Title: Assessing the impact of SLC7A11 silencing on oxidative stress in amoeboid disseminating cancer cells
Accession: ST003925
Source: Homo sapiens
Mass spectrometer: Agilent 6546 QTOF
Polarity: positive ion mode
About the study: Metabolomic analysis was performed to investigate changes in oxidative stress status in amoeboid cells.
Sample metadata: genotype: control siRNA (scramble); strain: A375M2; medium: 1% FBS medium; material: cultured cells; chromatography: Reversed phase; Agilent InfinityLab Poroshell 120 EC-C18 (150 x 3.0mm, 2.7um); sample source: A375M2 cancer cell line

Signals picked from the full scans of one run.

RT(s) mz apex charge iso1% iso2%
542 742.974 1.4e4 1 27 -
542 164.089 1.4e4 - - -
542 276.020 1.3e4 2 46 -
542 453.989 1.0e4 1 21 -
542 337.136 1.0e4 - - -
542 459.964 1.0e4 - - -
542 338.002 9.5e3 1 33 26
542 100.028 8.3e3 - - -
542 597.039 7.9e3 - - -
542 375.983 7.0e3 - - -
542 607.882 6.7e3 - - -
542 726.995 6.6e3 - - -
542 1013.321 6.0e3 - - -
542 378.007 5.8e3 - - -
542 409.948 5.4e3 - - -
543 249.060 2.6e4 1 15 -
543 400.114 2.6e4 1 26 -
543 140.070 1.9e4 1 13 20
543 547.954 1.6e4 - - -
543 515.076 1.4e4 1 23 -
543 562.091 1.3e4 1 27 -
543 383.129 1.2e4 - - -
543 124.060 1.2e4 - - -
543 384.138 1.1e4 - - -
543 613.016 9.8e3 1 62 -
543 120.011 9.6e3 - - -
543 212.076 8.8e3 - - -
543 576.080 8.1e3 1 36 -
543 152.038 8.0e3 - - -
543 198.060 7.9e3 - - -
543 258.005 6.7e3 - - -
543 541.213 6.6e3 1 54 -
543 404.007 6.3e3 - - -
543 771.107 6.2e3 - - -
543 170.067 5.9e3 - - -
543 771.097 5.5e3 - - -
543 353.101 5.1e3 - - -
543 116.062 5.1e3 - - -
543 127.023 5.1e3 - - -
543 620.043 5.0e3 - - -
543 764.955 5.0e3 - - -
544 377.995 2.2e4 1 26 -
544 117.069 1.4e4 - - -
544 571.912 1.4e4 1 13 -
544 122.045 1.3e4 - - -
544 529.064 1.2e4 1 35 -
544 461.959 1.1e4 - - -
544 598.057 9.5e3 - - -
544 116.049 8.8e3 - - -
544 160.075 8.6e3 - - -
544 310.020 7.5e3 - - -
544 557.189 7.4e3 - - -
544 138.022 6.9e3 - - -
544 551.046 6.9e3 1 30 -
544 399.990 6.9e3 - - -
544 374.916 6.7e3 - - -
544 122.027 6.6e3 - - -
544 379.986 6.3e3 - - -
544 111.011 6.2e3 - - -
544 114.033 6.2e3 - - -
544 462.969 5.7e3 - - -
544 141.057 5.5e3 - - -
544 110.975 5.4e3 - - -
545 591.916 1.2e4 - - -
545 585.901 1.2e4 - - -
545 174.878 6.3e3 - - -
546 252.864 1.1e4 - - -
546 455.943 8.1e3 - - -
546 268.916 5.4e3 - - -
547 406.171 6.6e3 - - -
548 428.841 5.0e3 - - -
549 357.071 1.4e4 1 17 -
549 319.135 5.7e3 - - -
549 261.143 5.2e3 - - -
550 213.123 6.0e3 - - -
551 198.918 6.8e3 - - -
552 214.927 1.5e4 - - -
552 287.097 1.2e4 1 18 -
552 140.950 1.0e4 - - -
552 457.043 7.8e3 - - -
552 215.138 7.7e3 - - -
552 143.081 7.7e3 - - -
552 169.133 7.0e3 - - -
553 116.941 2.6e4 - - -
553 278.906 1.4e4 - - -
553 265.115 1.1e4 - - -
553 117.931 1.1e4 - - -
553 136.931 6.9e3 - - -
553 155.117 6.5e3 - - -
553 281.080 5.6e3 - - -
553 100.075 5.4e3 - - -
553 440.848 5.3e3 - - -
553 479.024 4.9e3 - - -
554 200.929 1.7e4 - - -
554 231.119 8.2e3 - - -
554 158.096 7.7e3 - - -
554 102.943 6.7e3 - - -
554 308.193 5.6e3 - - -
554 409.203 5.1e3 - - -
555 171.112 2.3e4 1 14 -
555 228.923 1.1e4 - - -
555 882.564 6.3e3 1 64 -
555 604.790 5.9e3 - - -
555 200.937 5.8e3 - - -
555 100.963 5.4e3 - - -
555 230.889 4.9e3 - - -
556 180.929 1.9e4 - - -
556 327.200 1.1e4 1 20 -
556 128.070 9.8e3 - - -
556 441.787 7.7e3 2 84 -
556 365.156 6.8e3 1 34 -
556 326.868 6.8e3 - - -
556 510.825 5.6e3 - - -
556 100.039 5.1e3 - - -
557 109.943 6.3e3 - - -
557 552.856 5.7e3 - - -
557 922.005 5.2e3 1 33 -
558 196.916 1.3e4 - - -
558 239.966 1.1e4 - - -
558 450.810 1.1e4 - - -
558 320.851 6.8e3 - - -
558 394.854 6.3e3 - - -
558 530.341 5.9e3 - - -
558 100.112 5.8e3 - - -
559 198.940 2.2e4 - - -
559 414.839 1.2e4 - - -
559 223.141 1.1e4 - - -
559 264.898 6.5e3 - - -
559 226.896 5.4e3 - - -
560 298.869 1.8e4 - - -
560 214.927 1.6e4 - - -
560 599.388 1.5e4 1 44 -
560 227.174 1.1e4 1 25 -
560 258.881 1.1e4 - - -
560 282.892 9.4e3 1 17 -
560 118.927 7.2e3 - - -
560 236.910 6.0e3 - - -
560 118.947 5.4e3 - - -
561 212.088 1.0e4 - - -
561 590.802 6.4e3 - - -
561 296.916 5.8e3 - - -
561 110.008 5.5e3 - - -
562 302.891 1.6e4 - - -
562 126.936 8.4e3 - - -
562 394.852 6.2e3 - - -
563 124.075 6.5e3 - - -
564 249.999 4.9e3 - - -
565 363.161 1.6e4 1 19 -
565 212.039 6.5e3 - - -
565 380.945 5.9e3 - - -
565 399.944 5.8e3 - - -
566 124.042 5.9e3 - - -
567 193.094 8.9e3 - - -
567 165.054 7.2e3 - - -
567 102.091 7.1e3 - - -
567 453.229 5.0e3 - - -
568 135.067 2.5e4 - - -
568 124.060 1.2e4 - - -
569 351.091 8.9e3 - - -
569 123.045 8.7e3 - - -
569 513.093 6.4e3 - - -
569 710.022 5.8e3 - - -
570 496.113 2.4e4 - - -
570 329.109 1.4e4 - - -
570 287.084 1.2e4 - - -
570 671.113 7.9e3 1 40 -
570 764.918 6.3e3 - - -
570 780.890 5.9e3 - - -
570 498.112 5.5e3 - - -
570 681.170 5.3e3 - - -
571 732.016 1.0e4 - - -
571 282.083 7.8e3 - - -
571 339.964 6.3e3 - - -
571 142.015 6.3e3 - - -
571 669.050 5.6e3 - - -
571 341.041 5.1e3 - - -
571 519.949 5.0e3 - - -
572 566.977 1.8e4 1 25 -
572 661.153 1.3e4 1 44 -
572 409.182 1.3e4 - - -
572 572.994 1.2e4 - - -
572 143.996 1.2e4 - - -
572 524.006 7.7e3 - - -
572 509.014 6.6e3 - - -
572 253.541 6.5e3 - - -
572 524.019 5.1e3 - - -
573 299.996 1.5e4 - - -
573 332.076 1.4e4 1 27 -
573 497.116 9.6e3 - - -
573 333.072 9.3e3 - - -
573 348.054 8.6e3 - - -
573 571.885 8.5e3 - - -
573 551.001 8.3e3 - - -
573 758.905 8.2e3 1 29 -
573 610.806 7.4e3 - - -
573 599.387 7.3e3 - - -
573 738.032 6.3e3 - - -
573 381.941 6.3e3 - - -
573 752.888 5.2e3 - - -
573 956.847 5.1e3 - - -
